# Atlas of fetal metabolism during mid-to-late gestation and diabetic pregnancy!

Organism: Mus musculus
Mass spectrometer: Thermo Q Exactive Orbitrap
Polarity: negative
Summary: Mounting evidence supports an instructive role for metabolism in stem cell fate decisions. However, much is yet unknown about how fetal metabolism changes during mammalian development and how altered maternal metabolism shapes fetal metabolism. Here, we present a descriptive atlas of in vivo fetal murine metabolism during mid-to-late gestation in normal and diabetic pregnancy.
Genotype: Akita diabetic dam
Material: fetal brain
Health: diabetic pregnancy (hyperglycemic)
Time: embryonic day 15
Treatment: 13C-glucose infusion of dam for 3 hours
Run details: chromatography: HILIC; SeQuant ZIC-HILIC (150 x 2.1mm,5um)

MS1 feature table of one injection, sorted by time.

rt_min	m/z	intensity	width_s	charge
9.67	135.046	4.1e4	16	-
9.67	281.004	4.1e4	25	-
9.67	742.067	3.9e4	19	-
9.67	415.075	3.8e4	13	-
9.67	388.965	3.7e4	35	-
9.67	220.982	3.4e4	19	-
9.67	157.049	3.1e4	514	-
9.67	260.124	2.4e4	19	-
9.67	89.041	2.3e4	397	-
9.67	770.031	2.3e4	13	-
9.67	200.003	2.2e4	38	-
9.67	470.109	1.9e4	13	-
9.73	182.991	1.4e5	32	-
9.73	296.007	9.7e4	44	-
9.73	378.980	6.9e4	22	-
9.73	160.961	5.7e4	22	-
9.73	393.007	4.9e4	16	-
9.73	373.099	4.8e4	19	-
9.73	134.986	4.7e4	85	-
9.73	262.962	4.0e4	22	-
9.73	258.909	3.7e4	22	-
9.73	549.936	3.3e4	35	-
9.73	313.034	2.8e4	22	-
9.73	275.088	2.3e4	13	-
9.73	254.033	1.4e4	25	-
9.78	316.033	1.4e5	22	-
9.78	566.122	1.1e5	16	1
9.78	569.132	8.9e4	16	-
9.78	274.140	5.3e4	19	-
9.78	407.052	4.1e4	16	-
9.78	545.101	4.0e4	13	-
9.78	184.935	3.8e4	22	-
9.78	349.053	3.3e4	28	-
9.78	288.131	1.7e4	13	-
9.78	129.999	1.5e4	562	-
9.83	511.104	2.0e5	16	1
9.83	182.937	1.5e5	89	-
9.83	810.078	4.4e4	13	-
9.83	108.036	3.6e4	13	-
9.83	94.969	2.3e4	122	-
9.83	149.008	2.2e4	28	-
9.83	615.257	2.1e4	16	-
9.83	249.149	1.9e4	81	-
9.83	341.108	1.8e4	19	-
9.83	205.159	1.7e4	160	-
9.83	198.917	1.5e4	25	-
9.83	184.994	1.4e4	61	-
9.89	443.015	1.8e5	19	1
9.89	495.109	1.3e5	22	1
9.89	492.085	8.4e4	19	-
9.89	629.155	7.1e4	13	-
9.89	513.120	6.7e4	22	-
9.89	479.036	6.0e4	19	-
9.89	475.086	5.9e4	19	-
9.89	545.148	5.4e4	13	-
9.89	118.997	4.8e4	52	-
9.89	200.055	4.3e4	16	-
9.89	130.533	4.2e4	16	-
9.89	705.149	3.9e4	13	-
9.89	129.042	3.8e4	16	-
9.89	444.101	3.8e4	16	-
9.89	341.038	3.6e4	16	-
9.89	521.019	3.6e4	13	-
9.89	75.771	3.5e4	22	-
9.89	832.057	3.2e4	13	-
9.89	244.046	3.1e4	19	-
9.89	443.097	2.5e4	16	-
9.89	155.044	2.2e4	25	-
9.89	381.060	2.0e4	19	-
9.89	241.217	1.7e4	215	-
9.89	156.029	1.7e4	22	-
9.89	156.065	1.6e4	94	-
9.89	171.076	1.6e4	89	-
9.89	238.910	1.6e4	16	-
9.94	423.041	1.5e5	16	-
9.94	288.083	1.3e5	22	1
9.94	302.944	1.1e5	16	-
9.94	168.980	1.0e5	19	-
9.94	303.065	9.2e4	22	-
9.94	303.068	7.4e4	22	-
9.94	347.046	7.0e4	16	-
9.94	303.218	5.8e4	28	-
9.94	187.994	5.5e4	35	-
9.94	184.952	4.4e4	119	-
9.94	121.518	4.2e4	16	-
9.94	263.041	2.7e4	44	-
9.94	514.170	2.7e4	16	-
9.94	196.928	2.0e4	32	-
9.94	361.018	2.0e4	19	-
9.94	285.056	1.5e4	13	-
9.99	182.898	1.7e5	22	-
9.99	182.955	1.4e5	308	-
9.99	330.022	3.5e4	28	-
9.99	195.007	2.9e4	16	-
9.99	94.955	2.6e4	63	-
9.99	172.024	1.6e4	22	-
9.99	322.043	1.6e4	13	-
9.99	127.014	1.4e4	509	-
9.99	123.901	1.4e4	110	-
10.04	183.031	1.2e5	28	-
10.04	182.956	1.1e5	179	-
10.04	338.065	6.1e4	22	-
10.04	211.995	4.5e4	19	-
10.04	593.158	3.9e4	13	-
10.04	387.044	2.3e4	13	-
10.04	829.075	2.2e4	26	-
10.04	505.076	2.1e4	16	-
10.04	580.541	2.0e4	16	-
10.04	100.039	1.5e4	159	-
10.10	115.002	1.2e5	13	-
10.10	271.057	1.2e5	16	-
10.10	182.987	1.1e5	31	-
10.10	298.024	1.0e5	39	-
10.10	259.012	4.7e4	29	-
10.10	333.028	3.4e4	16	-
10.10	807.097	1.6e4	16	-
10.15	306.066	2.0e5	19	2
10.15	667.063	1.6e5	19	1
10.15	731.101	1.4e5	22	1
10.15	655.108	1.1e5	22	1
10.15	318.093	6.6e4	22	-
10.15	917.218	5.5e4	13	2
10.15	184.932	4.9e4	50	-
10.15	380.014	4.4e4	25	-
10.15	822.231	4.0e4	22	-
10.15	184.952	4.0e4	132	-
10.15	569.550	4.0e4	22	2
10.15	393.078	3.6e4	19	-
10.15	70.348	2.8e4	16	-
10.15	203.043	2.8e4	19	-
10.15	152.787	2.8e4	16	-
10.15	682.114	2.4e4	16	2
10.15	184.060	2.4e4	74	-
10.15	639.103	2.3e4	13	-
10.15	966.206	2.3e4	13	-
10.15	304.061	2.1e4	19	-
10.15	329.027	1.9e4	13	-
10.15	144.029	1.5e4	22	-
10.15	319.077	1.4e4	13	-
10.20	588.073	1.7e5	19	1
10.20	182.896	1.3e5	26	-
10.20	371.537	7.2e4	16	-
10.20	175.997	6.9e4	16	-
10.20	649.097	6.8e4	22	1
10.20	254.981	6.2e4	22	-
10.20	94.992	6.0e4	35	-
10.20	753.083	3.7e4	26	-
10.20	200.985	3.5e4	33	-
10.20	293.534	3.4e4	16	-
10.20	267.038	3.1e4	16	-
10.20	205.034	2.9e4	23	-
10.20	312.007	2.7e4	39	-
10.20	140.070	2.5e4	71	-
10.20	210.033	2.5e4	39	-
10.20	747.070	2.2e4	19	-
10.20	158.126	2.1e4	539	-
10.20	677.089	1.8e4	19	-
10.25	204.998	2.0e5	33	-
10.25	210.971	1.3e5	19	-
10.25	288.949	1.1e5	16	-
10.25	610.111	1.0e5	16	-
10.25	744.082	8.0e4	19	1
10.25	356.386	7.7e4	16	3
10.25	554.121	4.8e4	16	-
10.25	275.088	4.3e4	13	-
10.25	209.975	3.3e4	19	-
10.25	340.930	2.7e4	16	-
10.25	546.074	2.4e4	16	-
10.25	671.079	2.1e4	19	-
10.25	116.982	1.8e4	33	-
10.25	163.024	1.6e4	26	-
10.31	262.953	1.5e5	16	-
10.31	201.135	8.2e4	23	-
10.31	304.078	6.8e4	13	-
10.31	714.243	6.5e4	16	-
10.31	186.964	4.2e4	27	-
10.31	351.056	4.2e4	16	-
10.31	182.979	3.4e4	117	-
10.31	300.039	2.9e4	13	-
10.31	270.938	2.8e4	16	-
10.31	304.553	2.6e4	13	-
10.31	366.926	2.5e4	13	-
10.31	812.216	2.3e4	13	-
10.31	736.225	2.2e4	16	-
10.31	281.015	1.9e4	17	-
10.31	228.920	1.9e4	20	-
10.31	274.056	1.6e4	17	-
10.36	246.061	1.9e5	17	-
10.36	247.056	1.8e5	20	1
10.36	313.003	1.0e5	42	-
10.36	244.952	7.3e4	14	-
10.36	390.981	4.5e4	45	-
10.36	169.984	4.5e4	17	-
10.36	96.947	3.9e4	14	-
10.36	229.046	3.8e4	20	-
10.36	365.035	3.6e4	17	-
10.36	228.050	3.1e4	17	-
10.36	226.941	1.7e4	36	-
10.42	264.942	2.0e5	14	-
10.42	348.902	1.7e5	17	-
10.42	344.028	1.5e5	14	-
10.42	401.049	1.0e5	17	-
10.42	271.924	8.3e4	14	-
10.42	272.921	7.9e4	17	-
10.42	308.047	7.3e4	21	-
10.42	395.087	6.1e4	20	-
10.42	404.042	5.6e4	20	-
10.42	272.914	5.4e4	17	-
10.42	330.891	5.3e4	14	-
10.42	254.903	4.8e4	17	-
10.42	97.958	4.4e4	17	-
10.42	282.953	4.2e4	14	-
10.42	232.883	4.0e4	17	-
10.42	182.943	3.8e4	74	-
10.42	374.898	2.2e4	14	-
10.42	79.956	2.1e4	33	-
10.42	218.943	2.1e4	14	-
10.42	136.939	2.1e4	14	-
10.42	296.921	2.0e4	14	-
10.42	339.026	1.8e4	17	-
10.48	196.922	2.0e5	14	-
10.48	288.986	1.1e5	24	1
10.48	216.918	9.7e4	21	-
10.48	182.934	8.2e4	41	-
10.48	158.933	8.0e4	21	-
10.48	254.990	5.0e4	18	-
10.48	196.931	3.9e4	14	-
10.48	238.900	3.7e4	21	-
10.48	238.891	3.2e4	14	-
10.48	152.916	3.0e4	21	-
10.48	224.905	2.9e4	17	-
10.48	136.951	2.4e4	17	-
10.48	180.942	2.4e4	14	-
10.48	134.915	2.3e4	17	-
10.48	298.036	2.2e4	14	-
10.48	174.907	2.0e4	14	-
10.48	236.911	1.5e4	14	-
10.48	314.895	1.4e4	14	-
10.54	182.898	1.2e5	24	-
10.54	182.938	7.4e4	17	-
10.54	275.017	7.3e4	21	1
10.54	184.968	6.6e4	10	-
10.54	336.015	4.3e4	18	-
10.54	273.001	2.7e4	17	-
10.54	260.882	1.5e4	14	-
10.59	113.014	1.1e5	13	-
10.59	252.959	3.0e4	24	-
10.65	251.961	2.2e5	24	2
10.65	130.021	2.1e5	17	-
10.65	190.990	1.9e5	27	-
10.65	402.994	1.1e5	24	1
10.65	176.018	1.0e5	20	-
10.65	371.973	5.6e4	20	-
10.65	192.997	5.1e4	27	-
10.65	191.994	4.9e4	27	-
10.65	310.967	4.5e4	17	-
10.65	184.933	4.5e4	120	-
10.65	290.967	3.7e4	17	-
10.65	177.022	3.6e4	17	-
10.65	463.998	3.4e4	27	-
10.65	88.010	3.0e4	20	-
10.65	526.910	2.9e4	34	-
10.65	602.919	2.8e4	20	-
10.65	450.947	2.5e4	24	-
10.65	520.905	2.5e4	24	-
10.65	580.936	2.0e4	17	-
10.65	220.504	1.8e4	31	-
10.65	323.028	1.6e4	21	-
10.65	362.050	1.5e4	24	-
10.65	158.923	1.4e4	13	-
10.65	193.999	1.3e4	20	-
10.70	372.970	2.4e5	20	1
10.70	213.001	1.6e5	24	-
10.70	87.007	1.4e5	30	-
10.70	212.988	1.3e5	20	1
10.70	604.068	1.2e5	17	1
10.70	85.028	1.2e5	24	-
10.70	293.997	9.9e4	24	1
10.70	230.999	9.7e4	27	-
10.70	131.025	7.1e4	17	-
10.70	215.008	4.4e4	24	-
10.70	214.004	4.3e4	24	-
10.70	86.031	3.3e4	17	-
10.70	232.002	2.8e4	20	-
10.70	405.027	2.7e4	13	-
10.70	114.017	2.7e4	31	-
10.70	217.015	2.7e4	20	-
10.70	526.925	2.5e4	27	-
10.70	233.006	2.4e4	20	-
10.70	607.078	2.3e4	17	-
10.70	493.944	1.6e4	13	-
10.70	268.959	1.6e4	17	-
10.70	300.949	1.6e4	24	-
10.70	406.031	1.5e4	13	-
10.70	240.976	1.5e4	17	-
10.70	169.011	1.4e4	13	-
10.70	232.996	1.3e4	20	-
10.76	366.026	1.2e5	20	1
10.76	262.056	1.0e5	20	-
10.76	190.987	8.8e4	24	-
10.76	234.983	6.0e4	27	1
10.76	310.978	5.2e4	20	1
10.76	182.928	3.3e4	31	-
10.76	191.033	3.1e4	37	-
10.76	252.981	3.0e4	31	-
10.76	182.508	2.9e4	13	-
10.76	246.976	2.6e4	31	-
10.76	332.959	2.3e4	27	-
10.76	369.035	1.6e4	13	-
10.76	192.058	1.5e4	13	-
10.76	542.926	1.4e4	17	-
10.82	191.089	2.2e5	24	1
10.82	183.029	1.7e5	74	-
10.82	94.992	7.3e4	34	-
10.82	191.044	7.2e4	17	-
10.82	192.093	6.4e4	30	-
10.82	185.028	5.1e4	27	-
10.82	192.952	3.2e4	24	-
10.82	191.000	3.1e4	31	-
10.82	332.948	1.6e4	20	-
10.82	154.964	1.4e4	37	-
10.82	274.976	1.4e4	17	-
10.88	190.947	1.3e5	31	-
10.88	345.008	7.8e4	27	-
10.88	205.034	6.6e4	20	-
10.88	404.130	3.8e4	14	-
10.88	191.990	2.5e4	23	-
10.88	230.985	1.7e4	528	-
10.88	198.917	1.5e4	111	-
10.88	156.102	1.5e4	518	-
10.93	481.976	2.2e5	27	1
10.93	182.896	1.3e5	27	-
10.93	191.050	1.0e5	34	-
10.93	175.024	8.0e4	34	-
10.93	341.998	7.9e4	27	1
10.93	360.970	6.8e4	34	1
10.93	191.091	6.0e4	38	-
10.93	168.990	5.8e4	27	-
10.93	182.930	4.1e4	82	-
10.93	503.942	3.4e4	27	-
10.93	193.056	2.5e4	37	-
10.93	244.046	2.3e4	27	-
10.93	94.970	2.0e4	103	-
10.93	458.947	1.4e4	48	-
10.99	251.469	6.2e4	27	2
10.99	249.144	5.1e4	20	-
10.99	252.924	5.0e4	66	-
10.99	525.018	2.1e4	17	-
10.99	187.144	1.8e4	17	-
10.99	503.959	1.7e4	27	-
10.99	130.031	1.5e4	20	-
10.99	382.952	1.4e4	52	-
11.04	304.060	2.1e5	21	1
11.04	326.060	4.5e4	20	-
11.04	286.067	4.4e4	20	-
11.04	189.124	3.5e4	21	-
11.04	402.055	3.2e4	14	-
11.04	182.976	3.1e4	143	-
11.04	128.070	2.8e4	34	-
11.04	176.935	2.3e4	100	-
11.04	238.910	1.8e4	76	-
11.10	230.529	2.1e5	17	2
11.10	370.020	5.6e4	21	-
11.10	484.048	5.4e4	17	1
11.10	231.532	4.1e4	17	-
11.10	204.032	2.4e4	27	-
11.10	338.048	1.9e4	24	-
11.10	314.018	1.4e4	41	-
11.16	422.087	1.3e5	17	1
11.16	248.023	7.9e4	27	1
11.16	190.987	3.0e4	21	-
11.16	444.068	1.8e4	14	-
11.16	251.040	1.8e4	24	-
11.16	432.969	1.8e4	17	-
11.16	234.913	1.5e4	66	-
11.16	506.029	1.4e4	17	-
11.21	131.081	1.1e5	28	1
11.21	161.008	3.7e4	14	-
11.21	116.982	3.2e4	28	-
11.21	305.047	3.0e4	21	-
11.21	95.004	2.2e4	70	-
11.21	356.897	1.8e4	90	-
11.21	368.998	1.5e4	21	-
11.21	364.984	1.4e4	42	-
11.27	158.943	8.5e4	107	-
11.27	432.125	2.0e4	18	-
11.27	214.939	2.0e4	86	-
11.27	183.003	1.6e4	65	-
11.27	240.889	1.6e4	83	-
11.27	171.959	1.5e4	90	-
11.33	237.870	1.7e5	24	-
11.33	234.871	1.6e5	24	-
11.33	242.872	1.0e5	28	-
11.33	236.870	9.0e4	28	-
11.33	162.892	5.8e4	31	-
11.33	136.961	4.7e4	130	-
11.33	160.891	4.6e4	24	-
11.33	159.893	4.1e4	24	-
11.33	196.928	3.8e4	97	-
11.33	315.848	3.4e4	28	-
